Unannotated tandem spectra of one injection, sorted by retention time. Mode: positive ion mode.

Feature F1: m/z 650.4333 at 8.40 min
m/z=264.273, rel=7 | m/z=337.061, rel=4 | m/z=337.111, rel=100 | m/z=338.113, rel=21 | m/z=519.267, rel=3 |
m/z=613.429, rel=4 | m/z=647.480, rel=43 | m/z=648.384, rel=4 | m/z=648.435, rel=19 | m/z=648.484, rel=18 |
m/z=650.432, rel=66

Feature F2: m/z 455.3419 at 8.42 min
m/z=331.221, rel=5 | m/z=437.343, rel=5 | m/z=452.332, rel=10 | m/z=453.322, rel=5 | m/z=455.341, rel=100

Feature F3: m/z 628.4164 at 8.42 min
m/z=89.060, rel=3 | m/z=117.093, rel=2 | m/z=133.091, rel=5 | m/z=144.081, rel=2 | m/z=166.090, rel=2 |
m/z=177.118, rel=2 | m/z=333.190, rel=2 | m/z=625.051, rel=2 | m/z=625.410, rel=6 | m/z=625.913, rel=2 |
m/z=626.393, rel=3 | m/z=626.427, rel=4 | m/z=626.910, rel=2 | m/z=628.419, rel=100

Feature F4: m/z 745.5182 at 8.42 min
m/z=233.083, rel=1 | m/z=308.298, rel=3 | m/z=309.279, rel=1 | m/z=310.293, rel=2 | m/z=742.434, rel=1 |
m/z=742.517, rel=1 | m/z=743.255, rel=1 | m/z=743.390, rel=2 | m/z=743.504, rel=4 | m/z=743.959, rel=2 |
m/z=745.517, rel=100

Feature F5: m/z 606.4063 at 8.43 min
m/z=133.091, rel=4 | m/z=144.081, rel=4 | m/z=166.096, rel=4 | m/z=175.133, rel=3 | m/z=177.115, rel=5 |
m/z=337.112, rel=4 | m/z=365.144, rel=5 | m/z=447.296, rel=3 | m/z=505.346, rel=3 | m/z=563.374, rel=3 |
m/z=603.455, rel=72 | m/z=604.457, rel=33 | m/z=604.902, rel=3 | m/z=606.405, rel=100

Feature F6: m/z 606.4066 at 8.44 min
m/z=89.060, rel=2 | m/z=117.092, rel=3 | m/z=133.087, rel=2 | m/z=144.078, rel=2 | m/z=177.117, rel=3 |
m/z=365.136, rel=4 | m/z=389.259, rel=3 | m/z=447.299, rel=3 | m/z=541.301, rel=3 | m/z=563.384, rel=2 |
m/z=603.453, rel=36 | m/z=604.405, rel=6 | m/z=604.457, rel=13 | m/z=606.405, rel=100

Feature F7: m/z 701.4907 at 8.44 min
m/z=309.282, rel=2 | m/z=311.296, rel=1 | m/z=337.111, rel=1 | m/z=588.371, rel=1 | m/z=644.024, rel=2 |
m/z=698.481, rel=2 | m/z=699.158, rel=2 | m/z=699.377, rel=2 | m/z=699.425, rel=3 | m/z=699.480, rel=4 |
m/z=699.889, rel=1 | m/z=699.986, rel=1 | m/z=701.490, rel=100

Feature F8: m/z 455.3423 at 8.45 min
m/z=437.345, rel=3 | m/z=455.342, rel=100

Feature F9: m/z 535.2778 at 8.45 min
m/z=363.183, rel=3 | m/z=419.240, rel=2 | m/z=435.259, rel=6 | m/z=447.220, rel=3 | m/z=491.321, rel=4 |
m/z=493.333, rel=4 | m/z=497.284, rel=3 | m/z=506.224, rel=2 | m/z=507.284, rel=13 | m/z=508.277, rel=4 |
m/z=532.353, rel=6 | m/z=532.870, rel=3 | m/z=533.383, rel=12 | m/z=535.278, rel=100

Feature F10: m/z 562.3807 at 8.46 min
m/z=101.062, rel=5 | m/z=261.149, rel=4 | m/z=288.922, rel=4 | m/z=515.321, rel=4 | m/z=519.316, rel=9 |
m/z=520.312, rel=6 | m/z=559.143, rel=9 | m/z=559.329, rel=5 | m/z=559.426, rel=83 | m/z=560.142, rel=9 |
m/z=560.311, rel=3 | m/z=560.368, rel=7 | m/z=560.430, rel=39 | m/z=562.380, rel=100

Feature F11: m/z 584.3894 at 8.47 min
m/z=133.086, rel=3 | m/z=144.083, rel=3 | m/z=166.094, rel=3 | m/z=177.117, rel=4 | m/z=377.217, rel=2 |
m/z=541.295, rel=5 | m/z=581.352, rel=2 | m/z=581.407, rel=3 | m/z=582.392, rel=10 | m/z=582.882, rel=3 |
m/z=584.392, rel=100

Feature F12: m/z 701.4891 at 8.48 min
m/z=226.956, rel=1 | m/z=309.282, rel=1 | m/z=310.290, rel=2 | m/z=644.012, rel=1 | m/z=698.448, rel=2 |
m/z=698.510, rel=1 | m/z=698.956, rel=1 | m/z=699.345, rel=1 | m/z=699.400, rel=1 | m/z=699.460, rel=3 |
m/z=699.514, rel=1 | m/z=701.490, rel=100

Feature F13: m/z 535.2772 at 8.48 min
m/z=133.089, rel=1 | m/z=435.261, rel=4 | m/z=447.228, rel=5 | m/z=491.329, rel=3 | m/z=493.338, rel=5 |
m/z=494.334, rel=2 | m/z=506.239, rel=3 | m/z=507.282, rel=7 | m/z=508.290, rel=5 | m/z=532.369, rel=5 |
m/z=532.862, rel=2 | m/z=533.389, rel=8 | m/z=535.278, rel=100

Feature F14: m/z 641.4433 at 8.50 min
m/z=117.094, rel=1 | m/z=144.078, rel=1 | m/z=175.144, rel=1 | m/z=305.161, rel=2 | m/z=325.204, rel=2 |
m/z=337.111, rel=2 | m/z=389.252, rel=1 | m/z=505.327, rel=1 | m/z=638.453, rel=2 | m/z=638.859, rel=1 |
m/z=639.416, rel=2 | m/z=639.459, rel=2 | m/z=639.906, rel=1 | m/z=641.445, rel=100

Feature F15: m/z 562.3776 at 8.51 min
m/z=133.089, rel=4 | m/z=207.137, rel=5 | m/z=251.131, rel=4 | m/z=309.284, rel=13 | m/z=311.224, rel=4 |
m/z=337.110, rel=4 | m/z=384.205, rel=4 | m/z=515.319, rel=4 | m/z=559.135, rel=4 | m/z=559.404, rel=17 |
m/z=559.868, rel=4 | m/z=560.357, rel=8 | m/z=560.420, rel=6 | m/z=562.379, rel=100

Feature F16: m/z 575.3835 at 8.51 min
m/z=101.061, rel=8 | m/z=261.116, rel=5 | m/z=337.109, rel=12 | m/z=365.138, rel=8 | m/z=366.144, rel=5 |
m/z=406.226, rel=3 | m/z=406.722, rel=4 | m/z=540.365, rel=6 | m/z=572.423, rel=4 | m/z=573.435, rel=15 |
m/z=575.389, rel=100

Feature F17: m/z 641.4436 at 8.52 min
m/z=117.093, rel=2 | m/z=144.080, rel=1 | m/z=175.138, rel=1 | m/z=233.181, rel=1 | m/z=305.163, rel=2 |
m/z=325.201, rel=1 | m/z=337.113, rel=1 | m/z=505.341, rel=1 | m/z=506.358, rel=1 | m/z=563.384, rel=1 |
m/z=621.446, rel=1 | m/z=638.435, rel=1 | m/z=639.442, rel=2 | m/z=641.444, rel=100

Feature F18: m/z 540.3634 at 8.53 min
m/z=133.088, rel=8 | m/z=537.291, rel=7 | m/z=537.361, rel=7 | m/z=537.415, rel=8 | m/z=538.297, rel=5 |
m/z=538.364, rel=10 | m/z=538.467, rel=7 | m/z=540.364, rel=100

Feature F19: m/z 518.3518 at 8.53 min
m/z=97.103, rel=4 | m/z=133.091, rel=4 | m/z=207.117, rel=6 | m/z=209.080, rel=4 | m/z=227.129, rel=4 |
m/z=309.284, rel=4 | m/z=515.308, rel=5 | m/z=515.394, rel=15 | m/z=516.353, rel=71 | m/z=518.352, rel=100

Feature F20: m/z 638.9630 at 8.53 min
m/z=117.094, rel=67 | m/z=157.109, rel=44 | m/z=175.137, rel=52 | m/z=233.176, rel=41 | m/z=305.163, rel=69 |
m/z=389.260, rel=54 | m/z=505.341, rel=52 | m/z=621.431, rel=40 | m/z=635.430, rel=50 | m/z=635.498, rel=100 |
m/z=636.444, rel=44 | m/z=636.497, rel=52 | m/z=637.383, rel=61 | m/z=637.453, rel=82

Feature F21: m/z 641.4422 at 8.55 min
m/z=117.092, rel=1 | m/z=157.106, rel=1 | m/z=233.178, rel=1 | m/z=305.161, rel=1 | m/z=389.255, rel=1 |
m/z=447.298, rel=1 | m/z=505.340, rel=1 | m/z=563.384, rel=1 | m/z=621.424, rel=1 | m/z=638.422, rel=1 |
m/z=639.435, rel=1 | m/z=641.442, rel=100

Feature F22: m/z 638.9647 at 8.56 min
m/z=117.093, rel=100 | m/z=157.107, rel=47 | m/z=157.124, rel=34 | m/z=175.135, rel=59 | m/z=233.177, rel=41 |
m/z=313.201, rel=30 | m/z=325.206, rel=31 | m/z=337.113, rel=38 | m/z=389.257, rel=47 | m/z=447.300, rel=43 |
m/z=563.380, rel=39 | m/z=621.427, rel=41 | m/z=635.472, rel=30 | m/z=637.437, rel=60

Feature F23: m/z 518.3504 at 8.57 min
m/z=209.086, rel=6 | m/z=211.096, rel=4 | m/z=245.145, rel=5 | m/z=309.289, rel=4 | m/z=313.269, rel=4 |
m/z=317.173, rel=5 | m/z=475.321, rel=5 | m/z=515.372, rel=13 | m/z=516.354, rel=100 | m/z=518.348, rel=21

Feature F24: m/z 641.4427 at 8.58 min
m/z=117.094, rel=1 | m/z=175.136, rel=1 | m/z=186.128, rel=1 | m/z=389.256, rel=1 | m/z=447.299, rel=1 |
m/z=505.342, rel=1 | m/z=563.381, rel=1 | m/z=621.425, rel=1 | m/z=638.429, rel=1 | m/z=641.442, rel=100

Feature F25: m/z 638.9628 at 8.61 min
m/z=117.093, rel=99 | m/z=157.103, rel=49 | m/z=175.135, rel=86 | m/z=233.180, rel=42 | m/z=313.204, rel=47 |
m/z=331.210, rel=39 | m/z=389.257, rel=65 | m/z=447.296, rel=100 | m/z=505.341, rel=64 | m/z=563.380, rel=84 |
m/z=621.416, rel=65 | m/z=622.442, rel=35 | m/z=636.434, rel=26 | m/z=637.448, rel=96

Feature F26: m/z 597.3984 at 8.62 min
m/z=87.043, rel=3 | m/z=210.125, rel=2 | m/z=239.133, rel=2 | m/z=261.135, rel=7 | m/z=574.388, rel=5 |
m/z=574.899, rel=6 | m/z=575.392, rel=2 | m/z=594.393, rel=3 | m/z=594.516, rel=2 | m/z=595.335, rel=5 |
m/z=595.395, rel=4 | m/z=595.433, rel=6 | m/z=597.396, rel=100

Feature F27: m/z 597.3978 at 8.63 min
m/z=87.046, rel=3 | m/z=259.120, rel=3 | m/z=261.136, rel=6 | m/z=283.159, rel=3 | m/z=389.262, rel=3 |
m/z=574.396, rel=13 | m/z=574.897, rel=3 | m/z=594.325, rel=4 | m/z=594.398, rel=3 | m/z=594.884, rel=3 |
m/z=595.323, rel=4 | m/z=595.396, rel=4 | m/z=597.398, rel=100

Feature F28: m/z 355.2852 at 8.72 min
m/z=80.951, rel=5 | m/z=355.285, rel=100

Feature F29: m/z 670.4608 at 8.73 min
m/z=117.094, rel=1 | m/z=133.086, rel=1 | m/z=175.134, rel=1 | m/z=233.177, rel=1 | m/z=331.215, rel=1 |
m/z=389.252, rel=1 | m/z=563.382, rel=1 | m/z=640.432, rel=1 | m/z=667.465, rel=2 | m/z=667.956, rel=1 |
m/z=668.457, rel=1 | m/z=668.524, rel=1 | m/z=668.938, rel=1 | m/z=670.462, rel=100

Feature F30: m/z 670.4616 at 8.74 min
m/z=117.093, rel=2 | m/z=175.137, rel=1 | m/z=186.127, rel=1 | m/z=313.199, rel=1 | m/z=389.261, rel=1 |
m/z=447.301, rel=1 | m/z=563.380, rel=1 | m/z=621.422, rel=1 | m/z=667.404, rel=1 | m/z=667.459, rel=1 |
m/z=668.444, rel=1 | m/z=668.517, rel=1 | m/z=670.462, rel=100

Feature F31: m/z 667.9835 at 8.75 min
m/z=117.093, rel=99 | m/z=166.094, rel=28 | m/z=175.134, rel=64 | m/z=233.180, rel=46 | m/z=389.267, rel=39 |
m/z=447.299, rel=84 | m/z=505.336, rel=59 | m/z=621.414, rel=39 | m/z=664.452, rel=45 | m/z=664.930, rel=31 |
m/z=665.427, rel=100 | m/z=665.878, rel=27 | m/z=666.439, rel=50 | m/z=666.479, rel=48

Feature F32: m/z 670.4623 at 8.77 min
m/z=117.093, rel=1 | m/z=175.135, rel=1 | m/z=186.128, rel=1 | m/z=233.177, rel=1 | m/z=389.253, rel=1 |
m/z=447.297, rel=1 | m/z=505.337, rel=1 | m/z=563.380, rel=1 | m/z=670.462, rel=100

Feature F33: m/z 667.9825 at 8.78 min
m/z=117.092, rel=75 | m/z=157.124, rel=36 | m/z=175.136, rel=74 | m/z=186.127, rel=59 | m/z=233.178, rel=45 |
m/z=313.203, rel=46 | m/z=331.212, rel=41 | m/z=389.257, rel=100 | m/z=447.299, rel=47 | m/z=505.343, rel=79 |
m/z=563.384, rel=44 | m/z=621.420, rel=56 | m/z=665.437, rel=59 | m/z=665.496, rel=44

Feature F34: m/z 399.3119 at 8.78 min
m/z=129.990, rel=4 | m/z=337.108, rel=9 | m/z=397.297, rel=5 | m/z=397.328, rel=5 | m/z=399.312, rel=100

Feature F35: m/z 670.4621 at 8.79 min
m/z=117.093, rel=1 | m/z=175.136, rel=1 | m/z=331.213, rel=1 | m/z=389.255, rel=1 | m/z=447.298, rel=1 |
m/z=505.343, rel=1 | m/z=563.380, rel=1 | m/z=670.463, rel=100

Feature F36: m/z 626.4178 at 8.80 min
m/z=337.107, rel=2 | m/z=541.015, rel=4 | m/z=559.025, rel=2 | m/z=603.417, rel=8 | m/z=603.920, rel=4 |
m/z=604.430, rel=2 | m/z=622.032, rel=2 | m/z=623.037, rel=47 | m/z=623.355, rel=2 | m/z=623.400, rel=3 |
m/z=623.450, rel=2 | m/z=624.039, rel=11 | m/z=624.442, rel=3 | m/z=626.417, rel=100

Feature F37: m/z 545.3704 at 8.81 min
m/z=337.109, rel=50 | m/z=475.323, rel=7 | m/z=542.354, rel=6 | m/z=543.361, rel=8 | m/z=543.428, rel=21 |
m/z=545.371, rel=100

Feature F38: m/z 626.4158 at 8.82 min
m/z=87.045, rel=3 | m/z=337.108, rel=2 | m/z=477.994, rel=2 | m/z=478.995, rel=3 | m/z=541.010, rel=8 |
m/z=559.021, rel=3 | m/z=603.414, rel=7 | m/z=603.914, rel=5 | m/z=622.033, rel=3 | m/z=623.037, rel=55 |
m/z=623.369, rel=4 | m/z=623.744, rel=3 | m/z=624.039, rel=16 | m/z=626.417, rel=100

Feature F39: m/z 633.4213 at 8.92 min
m/z=101.061, rel=3 | m/z=158.966, rel=3 | m/z=226.958, rel=4 | m/z=610.371, rel=2 | m/z=630.426, rel=7 |
m/z=630.919, rel=4 | m/z=631.377, rel=6 | m/z=631.426, rel=18 | m/z=631.868, rel=2 | m/z=633.423, rel=100

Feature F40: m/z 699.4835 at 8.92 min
m/z=117.093, rel=2 | m/z=158.970, rel=1 | m/z=175.133, rel=1 | m/z=226.956, rel=2 | m/z=311.296, rel=2 |
m/z=337.109, rel=2 | m/z=447.293, rel=2 | m/z=459.331, rel=3 | m/z=696.103, rel=1 | m/z=696.435, rel=2 |
m/z=696.945, rel=2 | m/z=697.467, rel=3 | m/z=697.961, rel=2 | m/z=699.481, rel=100

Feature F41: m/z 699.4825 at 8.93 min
m/z=117.093, rel=1 | m/z=175.136, rel=1 | m/z=226.952, rel=2 | m/z=311.298, rel=1 | m/z=349.185, rel=1 |
m/z=447.292, rel=1 | m/z=563.380, rel=1 | m/z=621.431, rel=1 | m/z=696.409, rel=1 | m/z=696.450, rel=2 |
m/z=696.773, rel=1 | m/z=697.466, rel=2 | m/z=697.954, rel=1 | m/z=699.480, rel=100

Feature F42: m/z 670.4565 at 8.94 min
m/z=117.091, rel=2 | m/z=233.082, rel=4 | m/z=459.326, rel=5 | m/z=619.411, rel=2 | m/z=666.766, rel=3 |
m/z=667.083, rel=7 | m/z=667.412, rel=7 | m/z=667.760, rel=3 | m/z=667.869, rel=3 | m/z=667.947, rel=2 |
m/z=668.402, rel=2 | m/z=668.444, rel=3 | m/z=668.944, rel=6 | m/z=670.457, rel=100

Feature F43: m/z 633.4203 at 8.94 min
m/z=90.979, rel=7 | m/z=144.078, rel=4 | m/z=158.966, rel=9 | m/z=226.954, rel=10 | m/z=283.272, rel=4 |
m/z=323.195, rel=3 | m/z=390.851, rel=3 | m/z=630.376, rel=5 | m/z=630.460, rel=6 | m/z=631.358, rel=10 |
m/z=631.428, rel=26 | m/z=633.423, rel=100

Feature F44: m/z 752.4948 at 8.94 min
m/z=89.060, rel=3 | m/z=133.087, rel=6 | m/z=177.116, rel=3 | m/z=726.169, rel=3 | m/z=737.490, rel=3 |
m/z=748.549, rel=2 | m/z=749.458, rel=5 | m/z=749.521, rel=4 | m/z=749.568, rel=5 | m/z=749.952, rel=7 |
m/z=750.483, rel=3 | m/z=750.527, rel=5 | m/z=750.983, rel=2 | m/z=752.494, rel=100

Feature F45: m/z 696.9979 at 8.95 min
m/z=117.092, rel=97 | m/z=157.105, rel=49 | m/z=175.135, rel=100 | m/z=233.177, rel=52 | m/z=337.111, rel=47 |
m/z=389.253, rel=57 | m/z=447.296, rel=78 | m/z=505.336, rel=62 | m/z=563.375, rel=67 | m/z=679.465, rel=33 |
m/z=693.469, rel=52 | m/z=694.458, rel=53 | m/z=694.948, rel=54 | m/z=695.410, rel=34

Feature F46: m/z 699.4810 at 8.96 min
m/z=117.093, rel=1 | m/z=157.105, rel=1 | m/z=186.126, rel=1 | m/z=233.178, rel=1 | m/z=313.200, rel=1 |
m/z=337.104, rel=1 | m/z=349.184, rel=1 | m/z=389.257, rel=1 | m/z=447.296, rel=1 | m/z=505.335, rel=1 |
m/z=621.424, rel=1 | m/z=664.439, rel=1 | m/z=697.472, rel=1 | m/z=699.481, rel=100

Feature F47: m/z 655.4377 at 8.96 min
m/z=87.045, rel=2 | m/z=305.152, rel=2 | m/z=337.108, rel=26 | m/z=338.110, rel=25 | m/z=339.112, rel=5 |
m/z=603.413, rel=2 | m/z=632.438, rel=6 | m/z=652.082, rel=3 | m/z=652.427, rel=4 | m/z=652.752, rel=2 |
m/z=652.937, rel=3 | m/z=653.443, rel=7 | m/z=653.933, rel=5 | m/z=655.436, rel=100

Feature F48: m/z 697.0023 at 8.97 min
m/z=117.093, rel=63 | m/z=175.133, rel=74 | m/z=186.127, rel=45 | m/z=233.175, rel=50 | m/z=337.104, rel=46 |
m/z=389.254, rel=79 | m/z=447.290, rel=100 | m/z=505.334, rel=89 | m/z=563.375, rel=68 | m/z=621.422, rel=59 |
m/z=664.444, rel=74 | m/z=679.463, rel=38 | m/z=694.461, rel=47 | m/z=695.470, rel=70

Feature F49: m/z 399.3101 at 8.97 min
m/z=146.105, rel=4 | m/z=337.109, rel=5 | m/z=399.310, rel=100

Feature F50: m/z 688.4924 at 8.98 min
m/z=117.093, rel=6 | m/z=175.134, rel=6 | m/z=313.204, rel=4 | m/z=447.294, rel=8 | m/z=505.332, rel=7 |
m/z=563.374, rel=5 | m/z=564.382, rel=3 | m/z=621.413, rel=5 | m/z=655.431, rel=7 | m/z=655.935, rel=4 |
m/z=679.466, rel=4 | m/z=685.476, rel=8 | m/z=686.456, rel=100 | m/z=686.956, rel=76

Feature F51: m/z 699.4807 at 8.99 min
m/z=117.093, rel=1 | m/z=175.135, rel=1 | m/z=389.252, rel=1 | m/z=447.297, rel=1 | m/z=505.334, rel=1 |
m/z=563.382, rel=1 | m/z=621.420, rel=1 | m/z=664.439, rel=1 | m/z=679.460, rel=1 | m/z=699.482, rel=100

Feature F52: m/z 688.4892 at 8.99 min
m/z=117.091, rel=6 | m/z=175.135, rel=6 | m/z=233.178, rel=4 | m/z=331.212, rel=4 | m/z=389.254, rel=10 |
m/z=447.295, rel=9 | m/z=505.336, rel=7 | m/z=563.380, rel=4 | m/z=655.441, rel=4 | m/z=655.939, rel=6 |
m/z=679.463, rel=6 | m/z=685.448, rel=4 | m/z=686.455, rel=100 | m/z=686.957, rel=87

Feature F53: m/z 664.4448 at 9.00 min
m/z=89.061, rel=2 | m/z=177.112, rel=2 | m/z=337.110, rel=4 | m/z=660.975, rel=2 | m/z=661.443, rel=9 |
m/z=661.930, rel=5 | m/z=662.175, rel=2 | m/z=662.450, rel=8 | m/z=662.903, rel=2 | m/z=664.441, rel=100

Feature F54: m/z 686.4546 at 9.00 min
m/z=117.093, rel=9 | m/z=133.088, rel=4 | m/z=157.108, rel=4 | m/z=175.134, rel=5 | m/z=331.216, rel=5 |
m/z=389.258, rel=10 | m/z=447.296, rel=13 | m/z=448.304, rel=5 | m/z=505.333, rel=8 | m/z=563.380, rel=7 |
m/z=621.429, rel=6 | m/z=655.434, rel=6 | m/z=679.463, rel=5 | m/z=686.455, rel=100

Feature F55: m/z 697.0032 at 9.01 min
m/z=117.092, rel=100 | m/z=175.136, rel=80 | m/z=233.177, rel=45 | m/z=331.213, rel=38 | m/z=389.256, rel=62 |
m/z=447.295, rel=81 | m/z=505.341, rel=85 | m/z=563.380, rel=85 | m/z=621.419, rel=47 | m/z=664.438, rel=53 |
m/z=664.943, rel=38 | m/z=679.459, rel=43 | m/z=693.464, rel=47 | m/z=694.465, rel=37

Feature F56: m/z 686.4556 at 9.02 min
m/z=117.092, rel=13 | m/z=175.135, rel=10 | m/z=313.202, rel=6 | m/z=331.211, rel=13 | m/z=389.253, rel=21 |
m/z=447.298, rel=21 | m/z=505.339, rel=13 | m/z=563.378, rel=18 | m/z=621.423, rel=17 | m/z=655.438, rel=8 |
m/z=679.471, rel=8 | m/z=683.424, rel=8 | m/z=684.479, rel=7 | m/z=686.455, rel=100

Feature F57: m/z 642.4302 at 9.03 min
m/z=89.059, rel=2 | m/z=144.080, rel=2 | m/z=325.203, rel=2 | m/z=328.237, rel=2 | m/z=337.109, rel=3 |
m/z=639.457, rel=9 | m/z=640.415, rel=4 | m/z=640.471, rel=2 | m/z=642.429, rel=100

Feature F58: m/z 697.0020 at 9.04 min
m/z=117.091, rel=86 | m/z=157.106, rel=83 | m/z=175.135, rel=66 | m/z=186.127, rel=46 | m/z=389.253, rel=80 |
m/z=447.297, rel=100 | m/z=505.339, rel=99 | m/z=563.380, rel=89 | m/z=621.421, rel=65 | m/z=664.443, rel=46 |
m/z=679.462, rel=55 | m/z=693.462, rel=60 | m/z=694.461, rel=51 | m/z=695.471, rel=47

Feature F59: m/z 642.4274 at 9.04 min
m/z=144.074, rel=2 | m/z=325.203, rel=2 | m/z=333.188, rel=1 | m/z=361.228, rel=2 | m/z=390.855, rel=1 |
m/z=639.412, rel=6 | m/z=639.555, rel=2 | m/z=639.902, rel=3 | m/z=640.406, rel=3 | m/z=640.469, rel=2 |
m/z=640.912, rel=2 | m/z=642.429, rel=100

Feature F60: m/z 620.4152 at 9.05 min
m/z=393.973, rel=13 | m/z=413.979, rel=8 | m/z=415.973, rel=7 | m/z=455.990, rel=12 | m/z=475.996, rel=13 |
m/z=477.991, rel=21 | m/z=540.008, rel=73 | m/z=541.009, rel=6 | m/z=558.019, rel=22 | m/z=617.433, rel=6 |
m/z=617.476, rel=10 | m/z=618.414, rel=6 | m/z=618.480, rel=7 | m/z=620.417, rel=100

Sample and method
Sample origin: Homo sapiens
Instrument: impact
Method: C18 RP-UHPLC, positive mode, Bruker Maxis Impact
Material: Urine
Dataset: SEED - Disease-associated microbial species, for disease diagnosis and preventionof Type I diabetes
